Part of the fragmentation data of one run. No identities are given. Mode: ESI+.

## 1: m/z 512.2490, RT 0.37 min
# m/z (Th)  Intensity
145.050  8
151.111  8
163.060  10
180.087  11
248.113  3
249.079  38
250.081  4
265.140  100
266.106  9
266.142  13

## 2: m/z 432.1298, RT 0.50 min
# m/z (Th)  Intensity
89.061  13
133.086  23
177.114  17
199.148  11
217.159  26
219.173  20
233.154  10
235.169  23
237.184  14
251.163  11
253.180  23
415.253  46
416.258  12
432.127  100

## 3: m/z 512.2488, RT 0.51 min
# m/z (Th)  Intensity
145.050  5
151.112  7
163.060  8
169.122  2
180.087  10
187.134  2
248.114  2
249.079  38
250.084  5
265.140  100
266.105  9
266.142  15
267.144  3

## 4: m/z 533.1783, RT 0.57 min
# m/z (Th)  Intensity
270.093  5
278.192  3
284.111  11
286.069  100
287.073  12
288.068  9

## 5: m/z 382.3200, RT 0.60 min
# m/z (Th)  Intensity
72.082  3
156.139  21
183.150  100
184.152  12

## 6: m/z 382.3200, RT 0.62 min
# m/z (Th)  Intensity
72.082  3
156.138  20
157.142  2
183.150  100
184.152  14

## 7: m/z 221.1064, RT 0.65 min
# m/z (Th)  Intensity
86.098  6
99.078  7
113.059  10
157.127  7
160.996  6
161.114  7
165.090  6
178.126  7
193.083  8
193.158  8
203.111  10
203.150  6
204.145  8
221.106  100

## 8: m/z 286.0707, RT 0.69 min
# m/z (Th)  Intensity
121.967  23
130.967  25
131.969  9
138.127  30
228.160  7
229.048  7
236.070  40
245.070  11
246.060  8
251.205  9
259.086  100
260.097  18
268.264  6
286.071  85

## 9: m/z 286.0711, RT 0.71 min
# m/z (Th)  Intensity
121.106  15
121.966  30
130.967  15
138.128  38
218.061  13
228.157  18
233.155  15
236.071  72
241.077  12
245.101  15
246.060  15
259.087  100
259.118  14
286.069  77

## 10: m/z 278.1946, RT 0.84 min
# m/z (Th)  Intensity
84.081  1
91.055  4
105.070  5
117.070  5
155.086  2
178.078  1
179.085  1
191.086  3
205.101  1
218.110  1
233.133  20
234.136  3
278.193  100

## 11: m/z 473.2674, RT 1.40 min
# m/z (Th)  Intensity
96.923  9
119.084  45
123.113  8
177.110  10
242.738  9
244.081  8
283.903  11
328.210  8
384.173  8
413.266  11
433.906  9
455.273  8
459.211  14
473.266  100

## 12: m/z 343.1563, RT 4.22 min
# m/z (Th)  Intensity
105.035  24
113.097  2
151.081  2
163.075  100
164.077  11
240.230  5
251.096  3
326.021  4

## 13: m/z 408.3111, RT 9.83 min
# m/z (Th)  Intensity
124.037  9
150.092  8
178.120  9
190.085  8
206.150  14
221.174  50
222.183  7
236.160  35
248.164  7
250.180  100
251.183  16
266.175  41
362.301  11
406.290  9

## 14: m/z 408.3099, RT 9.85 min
# m/z (Th)  Intensity
81.019  14
94.026  11
150.088  8
164.105  8
178.116  9
192.136  10
220.166  12
221.175  32
236.163  36
250.178  100
251.182  19
266.172  34
362.304  10
406.295  12

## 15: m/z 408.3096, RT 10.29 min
# m/z (Th)  Intensity
81.020  17
94.028  9
150.093  7
164.105  10
178.119  8
206.149  7
220.167  12
221.174  49
222.179  9
236.163  39
250.177  100
251.178  12
266.172  26
362.300  12

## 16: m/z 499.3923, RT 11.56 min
# m/z (Th)  Intensity
88.076  17
96.091  17
177.162  23
191.184  23
259.237  40
260.246  100
332.173  18
423.363  74
439.266  21
441.370  70
443.348  29
444.355  26
497.384  21
499.392  47

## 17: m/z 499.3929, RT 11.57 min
# m/z (Th)  Intensity
81.075  15
183.060  16
189.165  18
259.243  47
260.245  100
310.193  17
313.199  17
332.271  24
423.359  49
441.349  15
441.375  32
443.356  30
483.389  16
497.367  25

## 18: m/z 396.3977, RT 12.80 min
# m/z (Th)  Intensity
83.087  2
95.085  3
97.101  3
109.102  3
114.091  2
128.109  3
137.059  4
149.134  2
163.147  3
191.180  3
303.303  7
321.314  16
338.341  100
339.343  15

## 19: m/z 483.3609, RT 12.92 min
# m/z (Th)  Intensity
137.130  12
146.061  13
165.087  9
167.067  12
168.074  8
191.182  11
254.247  24
283.176  17
338.339  17
396.296  11
422.291  9
425.375  16
481.363  13
483.359  100

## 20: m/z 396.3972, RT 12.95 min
# m/z (Th)  Intensity
97.101  2
109.102  3
123.118  3
177.165  2
303.302  5
304.311  2
321.317  15
337.271  72
338.271  11
338.305  4
338.340  100
339.344  17
379.246  2
379.327  2

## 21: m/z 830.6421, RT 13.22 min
# m/z (Th)  Intensity
632.562  17
633.562  8
650.570  100
650.659  3
651.573  39
651.646  3
652.576  8
812.626  9
813.630  5

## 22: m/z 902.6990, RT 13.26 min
# m/z (Th)  Intensity
409.368  100
410.369  25
686.607  6
704.619  44
705.621  19
722.631  71
723.636  32
724.635  7
740.638  23
741.643  12
848.660  5
884.680  31
885.684  20
902.692  8

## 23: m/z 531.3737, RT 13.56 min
# m/z (Th)  Intensity
82.942  4
88.076  40
191.182  4
205.169  6
205.198  6
410.395  4
417.248  14
453.368  7
469.385  11
473.314  47
474.338  9
474.350  7
509.401  8
531.369  100

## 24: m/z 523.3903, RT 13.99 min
# m/z (Th)  Intensity
83.021  3
463.355  100
464.358  37
465.360  7
481.366  22
482.371  8
483.369  2
504.379  3
523.383  5

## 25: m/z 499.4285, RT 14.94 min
# m/z (Th)  Intensity
167.035  24
169.050  12
185.042  40
241.105  35
242.110  16
243.126  28
297.172  13
353.228  17
371.241  12
441.372  100
442.376  13
483.365  27
497.386  19
499.421  41

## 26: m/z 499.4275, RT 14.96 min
# m/z (Th)  Intensity
167.034  87
169.049  35
185.044  50
187.059  23
241.105  70
243.125  100
245.226  20
297.169  28
353.226  53
441.294  26
441.376  60
483.369  52
497.386  40
499.428  30

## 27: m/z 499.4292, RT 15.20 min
# m/z (Th)  Intensity
88.078  14
95.088  9
113.130  10
135.120  14
167.031  9
235.166  13
241.109  15
353.233  23
425.377  15
441.286  16
441.370  100
442.364  14
497.374  26
499.428  90

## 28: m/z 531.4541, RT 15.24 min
# m/z (Th)  Intensity
88.078  100
101.025  10
119.088  11
123.060  10
193.208  10
203.178  11
208.092  14
217.203  11
409.380  34
455.391  14
464.006  10
471.431  10
527.839  10
529.448  13

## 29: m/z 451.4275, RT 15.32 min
# m/z (Th)  Intensity
81.070  18
98.095  16
109.062  16
123.115  19
131.088  16
133.094  19
177.106  26
203.184  18
253.221  17
393.315  17
393.369  100
394.382  34
422.318  55
449.365  42

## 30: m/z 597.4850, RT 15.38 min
# m/z (Th)  Intensity
192.137  11
236.129  5
262.107  24
264.123  100
265.126  17
280.117  9
282.134  48
283.139  7
336.180  10
337.189  6
338.195  21
339.196  5
394.257  6
448.303  5

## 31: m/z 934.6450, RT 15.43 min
# m/z (Th)  Intensity
415.175  17
471.238  23
527.300  59
528.302  18
581.237  18
583.361  14
637.301  38
693.362  64
694.366  29
731.414  16
749.426  98
750.427  44
805.485  30
934.639  100

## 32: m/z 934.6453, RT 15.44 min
# m/z (Th)  Intensity
415.175  10
471.238  16
527.300  33
528.303  10
581.237  12
637.300  26
693.364  43
694.367  18
731.414  12
749.426  64
750.429  30
805.488  20
806.490  10
934.641  100

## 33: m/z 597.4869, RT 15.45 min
# m/z (Th)  Intensity
71.087  2
190.123  3
192.138  7
236.129  5
262.106  2
264.123  100
265.126  16
282.133  34
283.136  5
338.195  30
339.196  7
394.254  4
450.324  2

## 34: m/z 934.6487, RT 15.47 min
# m/z (Th)  Intensity
471.238  12
527.301  26
528.304  9
581.239  10
637.302  20
638.305  8
693.364  35
694.368  15
731.415  10
749.428  71
750.430  26
805.487  18
806.490  9
934.644  100

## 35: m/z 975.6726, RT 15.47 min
# m/z (Th)  Intensity
205.119  1
219.170  1
438.507  1
459.188  1
774.431  1
775.416  1
814.664  1
975.667  100

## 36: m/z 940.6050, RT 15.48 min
# m/z (Th)  Intensity
472.242  6
528.303  6
529.306  11
530.310  8
639.305  7
640.301  6
695.374  10
696.371  13
751.429  14
752.435  23
753.441  7
937.649  21
938.651  19
940.600  100

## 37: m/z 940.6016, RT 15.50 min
# m/z (Th)  Intensity
528.298  2
529.312  3
638.315  2
695.366  2
696.384  3
697.370  2
750.425  2
751.423  6
752.440  7
753.436  3
808.491  3
937.652  14
938.650  6
940.599  100

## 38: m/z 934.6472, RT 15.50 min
# m/z (Th)  Intensity
471.238  21
527.301  45
528.304  13
581.238  15
583.366  11
637.301  31
693.364  56
694.366  21
731.415  13
749.426  87
750.430  41
805.486  30
806.487  13
934.639  100

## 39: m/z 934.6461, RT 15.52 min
# m/z (Th)  Intensity
415.173  12
471.236  20
527.298  48
528.305  17
581.235  15
583.360  15
637.299  37
693.362  55
694.363  24
749.423  92
750.424  45
805.487  28
806.489  15
934.636  100

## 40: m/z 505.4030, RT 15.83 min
# m/z (Th)  Intensity
199.112  15
205.193  22
217.123  33
217.192  17
245.117  44
329.250  23
330.252  14
375.249  24
469.403  83
470.406  35
487.372  38
488.382  24
489.414  100
490.420  29

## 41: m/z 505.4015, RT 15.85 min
# m/z (Th)  Intensity
177.171  10
199.116  17
205.194  17
217.123  41
245.117  31
301.213  16
329.247  47
357.237  11
375.250  26
471.402  10
487.376  40
488.387  10
489.414  100
490.420  34

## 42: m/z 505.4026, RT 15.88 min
# m/z (Th)  Intensity
217.122  15
245.118  11
263.128  9
301.225  11
329.245  14
330.251  8
375.259  16
426.376  10
471.395  8
487.381  8
489.413  100
489.480  9
490.416  30
503.394  7

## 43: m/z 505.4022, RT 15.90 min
# m/z (Th)  Intensity
88.078  11
143.085  7
217.123  7
227.103  10
301.221  13
329.247  11
375.252  14
426.374  9
443.384  10
487.374  28
487.420  6
489.414  100
490.413  20
491.401  7

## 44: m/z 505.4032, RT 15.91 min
# m/z (Th)  Intensity
143.089  5
189.091  11
245.118  8
302.218  5
329.254  15
375.250  13
376.244  6
426.379  5
463.357  7
487.383  14
488.377  5
489.414  100
489.468  8
490.415  28

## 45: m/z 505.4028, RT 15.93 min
# m/z (Th)  Intensity
143.090  7
190.095  8
217.124  7
301.215  16
329.241  9
357.239  9
375.255  12
426.385  10
427.398  6
475.400  9
487.381  15
489.416  100
490.414  44
491.403  8

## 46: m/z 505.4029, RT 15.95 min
# m/z (Th)  Intensity
143.084  15
191.179  11
227.111  8
301.215  10
329.243  12
330.252  6
426.379  18
445.342  6
471.404  14
474.417  8
487.367  18
489.415  100
490.417  44
491.416  7

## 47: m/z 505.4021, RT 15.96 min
# m/z (Th)  Intensity
227.108  7
245.115  4
301.213  7
329.244  8
357.241  4
425.364  4
426.383  13
471.405  5
472.403  4
487.380  11
489.416  100
489.495  5
490.417  40
491.410  4

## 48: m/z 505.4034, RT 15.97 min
# m/z (Th)  Intensity
143.088  4
227.103  9
228.111  5
301.216  22
302.218  9
329.257  16
357.242  5
358.247  6
426.378  8
427.377  6
487.378  16
488.378  8
489.418  100
490.416  21

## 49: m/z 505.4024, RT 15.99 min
# m/z (Th)  Intensity
143.084  8
199.110  6
227.106  7
301.216  24
302.219  8
329.243  13
375.252  6
426.376  7
455.391  7
471.396  7
487.376  30
488.381  9
489.414  100
490.420  27

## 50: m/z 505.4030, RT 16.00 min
# m/z (Th)  Intensity
189.093  10
227.108  16
245.120  7
301.217  27
302.219  9
329.243  15
375.253  6
426.380  8
471.403  6
487.375  23
488.385  18
489.416  100
490.419  46
491.412  13

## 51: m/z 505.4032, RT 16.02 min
# m/z (Th)  Intensity
143.089  6
189.092  8
227.107  6
301.217  29
329.251  10
357.244  11
375.257  8
426.377  13
463.355  11
465.369  7
487.383  9
488.391  8
489.416  100
490.415  15

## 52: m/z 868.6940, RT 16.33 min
# m/z (Th)  Intensity
261.219  3
688.625  20
689.621  9
706.632  100
707.637  49
708.634  11
868.684  11

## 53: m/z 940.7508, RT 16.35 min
# m/z (Th)  Intensity
261.222  12
278.251  10
465.427  87
466.431  23
742.672  16
760.679  85
761.682  37
762.689  11
778.687  100
779.694  63
780.697  13
904.719  9
922.735  7
940.741  37

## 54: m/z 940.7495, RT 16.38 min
# m/z (Th)  Intensity
261.224  10
278.248  8
465.427  90
466.435  20
482.451  5
742.672  10
760.677  78
761.683  40
762.683  13
777.676  6
778.689  100
779.690  49
780.701  8
904.729  6

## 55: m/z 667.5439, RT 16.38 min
# m/z (Th)  Intensity
109.101  16
121.103  20
135.114  17
149.132  17
163.146  23
189.163  20
191.178  54
203.180  27
217.192  36
407.363  17
409.383  37
410.380  27
425.377  100
426.376  17

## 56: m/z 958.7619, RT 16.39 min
# m/z (Th)  Intensity
261.221  8
465.428  100
466.431  32
742.669  12
760.680  67
761.682  34
762.682  7
778.689  79
779.693  43
780.692  9
796.699  27
797.702  13
940.738  23
941.742  14

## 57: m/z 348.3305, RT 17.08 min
# m/z (Th)  Intensity
71.086  7
95.016  6
95.083  12
99.113  6
129.076  8
239.238  93
240.238  7
290.165  13
313.272  100
314.235  9
314.280  24
329.280  7
331.253  6
331.289  36

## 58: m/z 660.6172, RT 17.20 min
# m/z (Th)  Intensity
121.013  6
137.008  6
153.005  5
155.019  5
171.013  23
172.018  4
391.305  17
392.308  8
393.310  4
407.300  4
625.576  6
643.586  100
644.590  55
645.592  19

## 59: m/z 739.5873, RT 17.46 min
# m/z (Th)  Intensity
251.091  3
262.144  3
290.139  5
306.134  5
308.150  100
309.152  20
326.161  14
327.162  3
420.276  8
438.286  11
439.290  3
480.296  3
550.411  21
551.414  9

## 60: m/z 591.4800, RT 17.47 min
# m/z (Th)  Intensity
107.050  8
109.100  7
121.101  7
135.116  7
147.117  6
149.096  10
149.132  11
189.163  8
191.180  100
192.184  17
203.180  14
217.194  20
425.378  54
426.379  19

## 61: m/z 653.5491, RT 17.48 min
# m/z (Th)  Intensity
192.139  9
225.076  50
243.087  19
262.107  29
264.124  100
265.126  14
280.117  41
281.123  11
282.134  65
283.138  9
355.211  17
392.245  8
394.258  12
409.383  16

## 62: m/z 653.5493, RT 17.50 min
# m/z (Th)  Intensity
192.139  7
225.076  37
243.087  15
262.107  28
263.111  8
264.123  100
265.127  16
280.117  32
282.133  62
283.138  9
355.211  11
392.243  9
394.258  14
409.381  13

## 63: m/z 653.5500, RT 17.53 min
# m/z (Th)  Intensity
190.122  4
192.139  8
225.076  7
236.128  3
262.108  4
264.124  100
265.127  17
280.119  5
282.134  71
283.136  11
394.258  14
395.262  4
409.382  4
506.382  4

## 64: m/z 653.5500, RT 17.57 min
# m/z (Th)  Intensity
190.123  4
192.138  8
225.075  11
236.128  3
243.085  3
264.123  100
265.127  15
280.117  3
282.134  68
283.136  10
337.202  3
394.259  13
395.261  4
409.380  6

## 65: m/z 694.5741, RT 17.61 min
# m/z (Th)  Intensity
88.074  19
123.121  8
135.115  8
149.130  16
191.180  15
203.176  11
205.195  15
217.194  11
259.240  9
409.382  100
410.384  18
423.402  30
424.393  8
694.566  13

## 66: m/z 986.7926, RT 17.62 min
# m/z (Th)  Intensity
261.221  11
278.248  9
493.462  100
494.464  34
770.702  14
788.712  71
789.715  40
806.722  78
807.726  42
808.725  10
824.732  23
825.736  10
968.774  20
969.775  13

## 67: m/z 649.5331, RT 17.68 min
# m/z (Th)  Intensity
123.118  9
191.183  20
203.178  10
205.191  7
262.107  100
263.109  9
280.117  74
392.245  21
409.381  26
410.382  8
423.364  20
441.378  14
601.488  7
633.491  12

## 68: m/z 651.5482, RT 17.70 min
# m/z (Th)  Intensity
109.101  13
191.179  50
203.177  12
217.195  18
262.107  100
263.110  27
264.122  32
280.118  87
281.123  13
282.132  45
392.240  11
409.382  60
410.388  11
423.362  15

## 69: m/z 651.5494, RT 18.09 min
# m/z (Th)  Intensity
109.102  19
135.117  13
137.132  17
163.147  9
177.165  9
191.178  15
203.178  16
205.194  23
217.195  11
225.112  9
231.206  9
409.384  100
410.388  31
601.483  12

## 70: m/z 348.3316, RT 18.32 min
# m/z (Th)  Intensity
75.026  20
81.073  21
89.061  20
95.093  33
153.002  25
213.010  19
214.990  17
230.137  17
239.238  81
240.248  26
290.164  48
307.217  38
313.270  100
329.265  22

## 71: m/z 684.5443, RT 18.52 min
# m/z (Th)  Intensity
221.044  27
239.056  100
241.071  68
257.066  45
295.118  23
297.134  40
313.128  63
315.143  49
409.383  95
410.385  44
425.253  62
426.258  14
427.269  25
537.380  24

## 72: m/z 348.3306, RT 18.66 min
# m/z (Th)  Intensity
95.084  11
111.119  15
151.102  26
164.084  11
197.134  14
227.208  13
230.142  15
239.234  100
251.039  10
288.317  10
289.215  17
290.158  60
307.243  11
313.275  57

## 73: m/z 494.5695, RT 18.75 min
# m/z (Th)  Intensity
171.012  1
223.120  1
239.115  1
391.303  1
457.387  2
458.390  1
475.400  24
475.457  1
475.475  1
476.402  14
477.399  6
477.468  1
478.400  2
494.566  100

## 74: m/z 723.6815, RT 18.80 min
# m/z (Th)  Intensity
95.085  9
102.092  8
135.117  8
149.131  7
177.165  8
191.183  22
203.177  7
205.195  9
217.196  6
231.211  7
409.384  100
410.382  22
423.396  11
424.396  7

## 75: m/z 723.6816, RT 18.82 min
# m/z (Th)  Intensity
88.078  9
95.086  11
137.134  11
177.163  14
191.178  14
203.180  14
205.196  13
217.195  12
219.212  10
231.210  9
409.380  100
410.384  26
423.396  19
424.399  11

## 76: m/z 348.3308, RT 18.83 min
# m/z (Th)  Intensity
77.021  14
85.101  24
97.105  14
111.045  13
145.089  16
151.095  38
230.143  44
239.235  35
248.152  22
249.156  16
290.161  100
302.246  13
313.276  44
331.291  30

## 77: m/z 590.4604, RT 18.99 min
# m/z (Th)  Intensity
107.049  27
149.096  55
149.132  6
150.100  6
163.148  5
165.091  11
177.163  4
191.179  11
205.195  5
313.180  100
314.183  20
353.211  15
407.365  4
573.431  8

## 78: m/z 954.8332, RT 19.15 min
# m/z (Th)  Intensity
149.132  3
191.180  26
192.182  4
203.180  6
205.195  10
217.195  5
219.211  11
409.383  100
410.386  33
411.389  4
469.403  17
470.406  6
486.430  13
487.434  5

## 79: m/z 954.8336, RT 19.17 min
# m/z (Th)  Intensity
149.133  3
191.180  26
192.182  4
203.179  5
205.195  10
217.195  5
219.211  15
409.384  100
410.386  32
411.389  4
469.404  20
470.407  7
486.430  12
487.433  4

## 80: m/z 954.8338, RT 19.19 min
# m/z (Th)  Intensity
163.148  4
191.180  25
203.179  5
205.195  8
217.195  7
219.211  29
220.214  5
409.384  100
410.386  30
411.388  4
469.405  38
470.408  13
486.431  11
487.433  4

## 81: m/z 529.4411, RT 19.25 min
# m/z (Th)  Intensity
109.102  10
121.061  9
135.115  5
149.131  5
179.180  8
191.180  16
203.176  7
205.194  11
217.194  7
219.209  9
231.208  7
409.382  100
410.386  38
469.401  6

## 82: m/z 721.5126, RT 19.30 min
# m/z (Th)  Intensity
409.377  1
423.399  1
551.325  1
607.389  2
608.390  1
663.450  11
664.457  3
721.506  100

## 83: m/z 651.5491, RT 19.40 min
# m/z (Th)  Intensity
95.084  12
109.101  16
135.116  8
137.132  8
149.129  11
189.163  12
191.179  31
203.179  27
205.195  28
217.195  22
407.365  13
409.382  100
410.388  30
425.374  26

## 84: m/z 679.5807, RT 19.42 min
# m/z (Th)  Intensity
88.076  5
177.164  6
191.180  6
203.179  3
205.195  3
231.211  3
409.382  45
410.384  2
551.327  6
607.391  24
608.395  9
663.453  100
664.455  45
665.458  6

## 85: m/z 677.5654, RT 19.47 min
# m/z (Th)  Intensity
88.075  8
123.117  3
135.118  3
191.179  5
203.180  3
409.381  12
423.408  3
425.378  3
551.336  4
607.387  25
658.601  8
659.602  5
663.452  100
664.450  5

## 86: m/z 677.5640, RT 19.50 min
# m/z (Th)  Intensity
88.076  14
109.099  5
189.166  5
191.178  11
205.191  5
219.210  4
252.155  6
257.244  4
409.381  24
425.378  7
607.387  26
658.602  15
663.451  100
664.468  5

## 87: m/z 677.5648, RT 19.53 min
# m/z (Th)  Intensity
88.077  29
191.178  12
219.210  10
231.209  7
252.154  8
409.380  37
410.381  6
425.379  9
607.391  26
657.596  10
658.607  17
659.621  7
663.454  100
664.456  6

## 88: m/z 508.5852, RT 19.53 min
# m/z (Th)  Intensity
452.481  3
471.401  4
472.414  4
475.391  3
477.405  2
489.413  72
490.416  46
490.486  2
491.419  18
492.414  4
494.354  2
508.580  100

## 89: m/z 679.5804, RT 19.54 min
# m/z (Th)  Intensity
88.075  8
109.101  6
177.163  19
191.178  16
203.179  7
205.194  12
217.195  6
231.213  7
259.241  5
409.382  100
410.385  9
607.390  12
663.452  69
664.455  27

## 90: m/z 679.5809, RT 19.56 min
# m/z (Th)  Intensity
88.076  13
109.101  8
137.133  7
177.164  18
191.180  18
203.180  8
205.194  9
217.196  9
231.209  10
409.382  100
410.385  8
607.387  14
663.451  69
664.456  26

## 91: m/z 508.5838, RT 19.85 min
# m/z (Th)  Intensity
169.034  1
237.131  1
381.331  1
471.402  3
474.432  1
475.389  1
489.414  35
489.474  1
489.484  1
490.419  18
491.414  10
492.422  2
508.582  100

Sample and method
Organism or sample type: Euphorbia platyclada
Mass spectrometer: Maxis II q-TOF
Preparation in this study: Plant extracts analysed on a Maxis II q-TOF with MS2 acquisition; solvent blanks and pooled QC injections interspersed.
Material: stem
Project: Various plant parts
Keywords: Euphorbia, LC-MS
Repository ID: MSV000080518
